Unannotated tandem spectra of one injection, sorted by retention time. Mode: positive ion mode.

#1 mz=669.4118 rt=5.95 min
Mz: [154.0541, 228.1341, 262.1001, 303.9418, 392.3185, 407.1838, 602.0644, 663.7015, 667.8509, 669.4137]
i: [82, 88, 75, 95, 83, 92, 77, 92, 92, 999]

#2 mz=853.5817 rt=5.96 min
Mz: [104.0085, 217.0736, 259.1217, 291.0522, 445.8237, 537.4002, 538.3981, 609.7166, 695.9664, 853.5885]
i: [245, 288, 233, 264, 270, 680, 429, 270, 245, 999]

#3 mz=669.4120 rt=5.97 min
Mz: [243.1205, 287.0222, 287.1470, 354.2730, 354.8689, 371.1603, 436.2105, 538.3940, 648.1295, 669.4206]
i: [77, 76, 99, 74, 71, 112, 87, 93, 76, 999]

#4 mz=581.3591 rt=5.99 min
Mz: [111.0427, 171.0626, 226.9570, 243.1222, 254.9606, 300.1058, 347.1657, 369.1328, 469.2424, 581.3658]
i: [56, 103, 64, 97, 58, 59, 64, 56, 57, 999]

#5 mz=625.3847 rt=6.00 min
Mz: [183.0956, 199.0965, 259.1119, 287.1435, 366.1409, 399.2990, 403.0062, 560.3176, 622.4365, 625.3933]
i: [174, 174, 163, 178, 170, 166, 178, 174, 270, 999]

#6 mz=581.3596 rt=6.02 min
Mz: [98.0338, 104.8973, 158.9615, 169.0823, 228.1280, 338.1574, 354.8575, 403.9497, 485.3058, 581.3603]
i: [285, 305, 350, 272, 298, 324, 311, 311, 331, 999]

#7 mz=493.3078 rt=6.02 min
Mz: [154.0491, 155.0720, 188.9371, 228.1400, 259.1119, 309.9916, 357.1580, 384.1380, 447.1651, 468.1847]
i: [684, 752, 643, 835, 739, 643, 999, 629, 643, 766]

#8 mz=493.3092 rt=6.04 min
Mz: [155.0685, 200.1032, 213.0603, 365.1515, 370.1431, 405.1761, 421.1946, 425.1619, 446.1346, 493.3115]
i: [223, 147, 162, 226, 193, 150, 205, 156, 144, 999]

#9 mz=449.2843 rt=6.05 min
Mz: [139.0695, 217.0442, 287.0121, 310.0057, 337.1733, 385.1569, 405.1627, 444.4253, 447.2563, 449.2909]
i: [294, 231, 226, 300, 231, 247, 394, 268, 279, 999]

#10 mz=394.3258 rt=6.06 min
Mz: [127.0717, 135.0594, 203.0532, 222.9718, 287.1164, 288.8931, 357.1293, 357.2760, 392.3535, 394.3246]
i: [468, 458, 323, 333, 406, 291, 333, 333, 312, 999]

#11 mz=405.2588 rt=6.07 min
Mz: [129.0537, 135.1172, 141.0669, 151.0549, 169.0330, 223.0907, 266.8123, 284.2671, 287.1873, 321.2100]
i: [731, 892, 695, 820, 785, 695, 767, 481, 695, 999]

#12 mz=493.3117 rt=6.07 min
Mz: [117.0082, 240.1441, 247.0963, 255.0241, 276.9094, 401.1623, 402.8782, 405.1585, 421.1810, 434.9226]
i: [742, 581, 648, 581, 608, 999, 688, 634, 958, 594]

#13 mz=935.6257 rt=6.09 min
Mz: [135.0014, 146.9853, 203.0476, 221.0512, 265.9675, 321.1449, 419.1854, 421.2336, 422.2383, 423.2467]
i: [86, 203, 73, 72, 70, 270, 105, 999, 374, 62]

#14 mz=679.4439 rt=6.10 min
Mz: [212.9031, 304.9483, 312.8854, 371.8292, 391.1360, 410.3142, 411.8598, 467.8912, 581.0793, 672.8480]
i: [636, 515, 999, 560, 500, 606, 560, 560, 711, 515]

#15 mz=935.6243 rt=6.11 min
Mz: [146.9855, 259.3231, 321.1472, 335.9646, 419.1752, 421.2343, 422.2194, 422.2463, 537.3912, 538.3977]
i: [124, 120, 301, 104, 137, 999, 111, 341, 151, 106]

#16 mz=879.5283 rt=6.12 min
Mz: [101.0619, 298.0369, 332.1233, 349.9552, 365.1360, 366.1416, 367.1440, 537.3991, 538.3930, 539.3932]
i: [132, 122, 113, 115, 999, 211, 135, 510, 139, 117]

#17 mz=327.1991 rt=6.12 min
Mz: [100.9479, 120.9986, 155.9718, 160.9448, 183.0658, 188.9615, 190.9035, 199.0486, 214.9175, 277.0152]
i: [759, 939, 779, 859, 999, 759, 819, 879, 819, 799]

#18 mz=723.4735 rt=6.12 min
Mz: [138.0923, 326.3776, 371.1576, 372.1670, 407.8829, 491.2026, 537.4027, 573.7956, 683.3326, 699.2770]
i: [604, 506, 506, 999, 765, 481, 468, 518, 789, 580]

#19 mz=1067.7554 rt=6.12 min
Mz: [313.1791, 330.8912, 373.8738, 553.3700, 554.3613, 556.4026, 675.6957, 705.3426, 773.0175, 798.1021]
i: [515, 373, 454, 999, 777, 434, 424, 373, 605, 394]

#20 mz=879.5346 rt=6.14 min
Mz: [176.0363, 272.1771, 306.0234, 365.1353, 366.1500, 455.3583, 537.3858, 538.4037, 653.3939, 879.5447]
i: [126, 110, 124, 999, 116, 118, 247, 166, 116, 145]

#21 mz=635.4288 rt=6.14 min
Mz: [105.0726, 175.9412, 305.1397, 343.9977, 365.1360, 440.7528, 486.3539, 571.1102, 579.3211, 635.4337]
i: [232, 175, 175, 232, 175, 163, 196, 200, 167, 999]

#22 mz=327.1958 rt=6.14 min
Mz: [105.0665, 119.0884, 134.9460, 164.9309, 179.9501, 203.0531, 212.0039, 216.9795, 227.0469, 256.2141]
i: [362, 527, 362, 472, 450, 307, 461, 999, 241, 538]

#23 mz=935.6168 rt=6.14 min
Mz: [274.2628, 321.1479, 336.2968, 375.9357, 419.1833, 420.1880, 421.2353, 537.3135, 666.1179, 676.6949]
i: [109, 104, 125, 104, 999, 266, 279, 149, 112, 120]

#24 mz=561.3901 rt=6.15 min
Mz: [107.9627, 273.8641, 296.8493, 302.8702, 347.8661, 357.1518, 371.1566, 402.1633, 529.3344, 561.3948]
i: [541, 531, 468, 395, 552, 406, 479, 416, 395, 999]

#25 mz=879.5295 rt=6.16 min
Mz: [267.9673, 365.1341, 366.1388, 367.1502, 403.1853, 407.4004, 537.2159, 537.3973, 539.4072, 592.8151]
i: [133, 999, 377, 141, 131, 125, 154, 434, 131, 144]

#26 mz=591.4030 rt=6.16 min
Mz: [140.0732, 331.0394, 342.2682, 344.9208, 356.9783, 371.1424, 391.9391, 409.0491, 479.1730, 591.4112]
i: [217, 176, 242, 184, 180, 201, 205, 201, 188, 999]

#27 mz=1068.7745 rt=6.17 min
Mz: [156.1258, 196.0441, 371.1606, 417.1922, 420.2018, 442.1448, 553.3669, 554.3794, 555.3724, 815.6665]
i: [377, 342, 386, 359, 412, 359, 999, 666, 587, 350]

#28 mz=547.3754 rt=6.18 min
Mz: [252.9240, 321.1668, 328.8739, 358.1413, 422.2606, 451.5055, 459.9477, 498.1477, 545.1658, 547.3823]
i: [158, 128, 161, 185, 165, 202, 141, 138, 158, 999]

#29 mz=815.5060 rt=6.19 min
Mz: [158.9612, 175.0341, 179.1099, 243.1231, 369.8476, 402.9616, 440.1592, 537.3947, 538.4044, 815.5145]
i: [353, 361, 292, 300, 407, 292, 292, 999, 423, 661]

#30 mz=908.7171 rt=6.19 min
Mz: [103.9068, 152.9786, 183.0200, 351.3750, 372.1592, 392.3193, 394.3326, 395.3282, 566.8701, 863.9659]
i: [243, 269, 295, 357, 248, 632, 999, 393, 310, 285]

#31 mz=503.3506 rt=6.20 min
Mz: [240.9655, 254.9736, 277.1814, 284.2675, 287.9538, 431.1584, 434.2012, 437.1924, 460.1837, 503.3539]
i: [193, 204, 247, 210, 188, 231, 258, 247, 269, 999]

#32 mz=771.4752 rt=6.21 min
Mz: [107.9821, 169.0824, 200.9602, 258.9456, 365.1442, 537.3942, 581.8053, 583.3665, 637.1613, 771.4742]
i: [123, 112, 115, 109, 106, 131, 126, 134, 120, 999]

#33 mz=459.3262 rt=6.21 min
Mz: [235.9315, 277.1151, 362.3694, 371.1587, 375.0608, 391.1919, 433.1816, 450.8471, 456.2896, 459.3261]
i: [181, 236, 192, 203, 176, 203, 181, 252, 236, 999]

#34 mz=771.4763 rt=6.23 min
Mz: [187.1768, 231.1230, 262.1002, 303.1426, 349.1633, 399.1681, 403.2303, 439.1379, 537.3973, 551.1082]
i: [982, 999, 704, 655, 688, 688, 704, 737, 786, 753]

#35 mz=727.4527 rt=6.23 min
Mz: [149.9978, 183.0931, 243.1190, 301.1724, 360.9046, 371.1652, 463.2500, 531.2280, 601.3542, 636.4531]
i: [833, 883, 799, 816, 783, 849, 999, 816, 799, 816]

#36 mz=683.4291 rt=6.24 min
Mz: [148.1025, 195.0510, 215.1572, 243.1361, 244.1334, 271.1507, 333.9513, 539.4155, 597.3174, 597.3611]
i: [733, 749, 799, 999, 766, 733, 783, 749, 816, 849]

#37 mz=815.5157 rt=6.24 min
Mz: [301.1497, 302.1400, 368.7776, 369.2076, 371.1638, 440.1478, 537.3964, 538.3958, 539.3932, 540.4009]
i: [37, 45, 31, 42, 37, 32, 999, 482, 151, 36]

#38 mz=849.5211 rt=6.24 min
Mz: [247.1310, 333.2348, 335.1363, 337.1121, 369.2019, 537.3972, 538.4012, 667.5425, 808.0032, 808.9979]
i: [168, 127, 234, 168, 142, 999, 431, 124, 130, 157]

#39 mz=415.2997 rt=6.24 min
Mz: [133.9815, 185.0806, 212.1057, 252.9088, 275.0813, 288.1429, 371.1855, 371.2507, 395.7517, 415.3059]
i: [284, 243, 250, 305, 333, 243, 250, 326, 250, 999]

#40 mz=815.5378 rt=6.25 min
Mz: [301.1399, 537.3955, 538.4001, 539.3982, 540.4001]
i: [74, 999, 368, 106, 44]

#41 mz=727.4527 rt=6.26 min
Mz: [177.0491, 201.0982, 277.1148, 287.1569, 301.1333, 419.2360, 437.7538, 461.1913, 582.8131, 692.0701]
i: [999, 814, 870, 907, 814, 888, 796, 944, 777, 851]

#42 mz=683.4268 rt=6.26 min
Mz: [148.9610, 183.1037, 255.8766, 271.1570, 358.0212, 430.9099, 531.1448, 597.3191, 623.2559, 683.4354]
i: [61, 64, 65, 140, 71, 70, 72, 124, 68, 999]

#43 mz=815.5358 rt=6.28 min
Mz: [301.1447, 537.3960, 538.3995, 539.4008]
i: [45, 999, 310, 131]

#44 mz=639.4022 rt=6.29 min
Mz: [174.1245, 227.1250, 240.7460, 268.9330, 347.1799, 375.2080, 550.8462, 553.3027, 554.2915, 639.4081]
i: [46, 95, 46, 46, 62, 46, 43, 144, 45, 999]

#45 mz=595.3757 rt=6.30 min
Mz: [111.0410, 215.0900, 243.1241, 245.1044, 259.1152, 291.1269, 470.2542, 505.9169, 509.2753, 595.3809]
i: [73, 73, 53, 46, 46, 48, 53, 46, 112, 999]

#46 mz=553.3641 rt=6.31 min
Mz: [112.0479, 188.0664, 199.0961, 225.0930, 278.9037, 371.1508, 537.4109, 551.3585, 551.6220, 553.3581]
i: [81, 83, 83, 89, 81, 80, 90, 999, 83, 217]

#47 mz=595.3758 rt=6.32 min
Mz: [155.0735, 185.0859, 230.1099, 296.2601, 331.1705, 436.7511, 443.2512, 451.1469, 476.1291, 593.8150]
i: [752, 654, 543, 999, 765, 629, 543, 567, 555, 728]

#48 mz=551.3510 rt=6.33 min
Mz: [127.0383, 171.0628, 199.0934, 215.0830, 217.0677, 287.1464, 439.2502, 465.2575, 508.8892, 551.3591]
i: [58, 46, 68, 53, 38, 77, 40, 119, 45, 999]

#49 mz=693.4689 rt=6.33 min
Mz: [259.1793, 301.1360, 350.7753, 371.1662, 426.8667, 526.2805, 537.4662, 538.3940, 585.7722, 693.4781]
i: [110, 186, 92, 159, 92, 97, 90, 104, 87, 999]

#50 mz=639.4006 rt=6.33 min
Mz: [215.1045, 244.1363, 301.1376, 315.1501, 371.1646, 372.1906, 407.1482, 537.4138, 608.3950, 615.0009]
i: [613, 692, 639, 613, 613, 586, 573, 999, 639, 586]

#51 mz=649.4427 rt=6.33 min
Mz: [242.8350, 371.1762, 407.2245, 410.2020, 467.3109, 527.0250, 537.3843, 591.3441, 641.5743, 649.4501]
i: [72, 79, 69, 87, 69, 69, 111, 77, 72, 999]

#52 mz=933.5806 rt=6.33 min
Mz: [306.1908, 313.1816, 419.1871, 420.1829, 421.2364, 537.3967, 538.4000, 539.4019, 629.6024, 731.2286]
i: [90, 87, 374, 128, 78, 999, 345, 145, 94, 89]

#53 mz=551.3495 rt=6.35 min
Mz: [156.0767, 199.0913, 215.0885, 229.1331, 333.9725, 378.0769, 425.1958, 467.2507, 481.2675, 551.3563]
i: [93, 107, 124, 82, 81, 81, 87, 85, 98, 999]

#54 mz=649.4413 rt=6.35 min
Mz: [266.0264, 268.7895, 321.1924, 323.2309, 372.1676, 373.1550, 384.3488, 537.4152, 620.9033, 649.4506]
i: [103, 72, 76, 101, 84, 78, 80, 89, 74, 999]

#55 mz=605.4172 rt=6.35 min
Mz: [194.7731, 294.1263, 357.1446, 409.0580, 437.2299, 533.6434, 537.3955, 538.4274, 559.3854, 605.4210]
i: [84, 58, 55, 61, 95, 54, 65, 59, 67, 999]

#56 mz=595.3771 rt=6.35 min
Mz: [234.9937, 237.9011, 303.1615, 407.2687, 427.0354, 460.7002, 482.8231, 501.1249, 536.3271, 595.3846]
i: [172, 180, 197, 172, 189, 180, 185, 172, 172, 999]

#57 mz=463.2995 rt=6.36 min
Mz: [127.0381, 198.0785, 215.0886, 236.9627, 262.8997, 290.1463, 337.1700, 365.1572, 419.1822, 463.3062]
i: [78, 88, 79, 88, 106, 78, 215, 139, 157, 999]

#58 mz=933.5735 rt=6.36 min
Mz: [158.9719, 368.0134, 414.3037, 421.1497, 421.1906, 422.2532, 439.1502, 447.0557, 537.3939, 538.3829]
i: [463, 505, 558, 841, 515, 473, 536, 463, 999, 683]

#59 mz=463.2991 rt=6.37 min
Mz: [187.0787, 219.7590, 277.0156, 337.1676, 385.2904, 419.1630, 420.1088, 435.1636, 445.3908, 463.3047]
i: [173, 144, 154, 141, 229, 157, 151, 149, 146, 999]

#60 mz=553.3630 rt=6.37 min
Mz: [155.0636, 156.0839, 171.0549, 196.0835, 209.0729, 247.1214, 313.1887, 410.1053, 551.3039, 551.3577]
i: [130, 141, 124, 121, 113, 146, 185, 132, 127, 999]

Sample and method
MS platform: maXis
Run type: standard
Material: natural product library compound MLS001140519
Method: Bruker maXis qTOF, positive ESI, C18 reversed phase LC-MS/MS
Study: NIH Natural Products Library
MassIVE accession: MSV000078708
